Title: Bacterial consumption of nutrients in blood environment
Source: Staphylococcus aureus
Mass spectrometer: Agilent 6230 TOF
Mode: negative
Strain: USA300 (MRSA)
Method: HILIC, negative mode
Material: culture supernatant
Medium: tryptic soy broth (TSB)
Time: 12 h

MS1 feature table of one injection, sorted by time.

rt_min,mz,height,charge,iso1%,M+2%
22.09,222.875,5.3e3,-,-,-
22.17,1022.786,6.1e3,-,-,-
22.17,489.016,5.2e3,-,-,-
22.19,154.886,8.7e3,-,-,-
22.20,1021.642,8.4e3,-,-,-
22.20,346.903,5.1e3,-,-,-
22.22,314.926,5.7e3,-,-,-
22.25,1037.997,6.5e3,-,-,-
22.35,210.962,3.7e4,-,-,-
22.35,170.865,1.1e4,-,-,-
22.40,346.899,5.4e3,-,-,-
22.44,296.905,7.3e3,-,-,-
22.47,1021.635,8.0e3,-,-,-
22.54,90.140,1.1e4,-,-,-
22.55,111.878,8.1e3,-,-,-
22.57,296.907,6.3e3,-,-,-
22.58,1037.992,5.9e3,-,-,-
22.60,212.842,5.7e3,-,-,-
22.68,489.023,6.0e3,-,-,-
22.70,366.922,7.4e3,-,-,-
22.75,1038.003,6.7e3,-,-,-
22.78,211.932,7.6e3,-,-,-
22.80,272.953,8.8e3,-,-,-
22.80,296.904,8.0e3,-,-,-
22.82,90.143,1.0e4,-,-,-
22.83,246.925,5.3e3,-,-,-
22.85,1022.784,5.8e3,-,-,-
22.90,154.887,8.0e3,-,-,-
22.93,212.842,6.5e3,-,-,-
22.97,222.874,5.3e3,-,-,-
23.05,154.886,9.0e3,-,-,-
23.10,1022.799,5.8e3,-,-,-
23.12,90.135,1.1e4,-,-,-
23.12,296.905,6.9e3,-,-,-
23.12,289.944,6.3e3,-,-,-
23.17,366.917,6.6e3,-,-,-
23.17,212.929,6.6e3,-,-,-
23.20,111.871,8.4e3,-,-,-
23.32,90.147,9.9e3,-,-,-
23.32,211.934,7.0e3,-,-,-
23.33,298.896,5.2e3,-,-,-
23.42,90.137,1.1e4,-,-,-
23.42,296.907,6.3e3,-,-,-
23.45,489.023,6.5e3,-,-,-
23.63,1038.005,6.9e3,-,-,-
23.72,1022.794,5.5e3,-,-,-
23.77,90.140,1.0e4,-,-,-
23.77,264.933,6.1e3,-,-,-
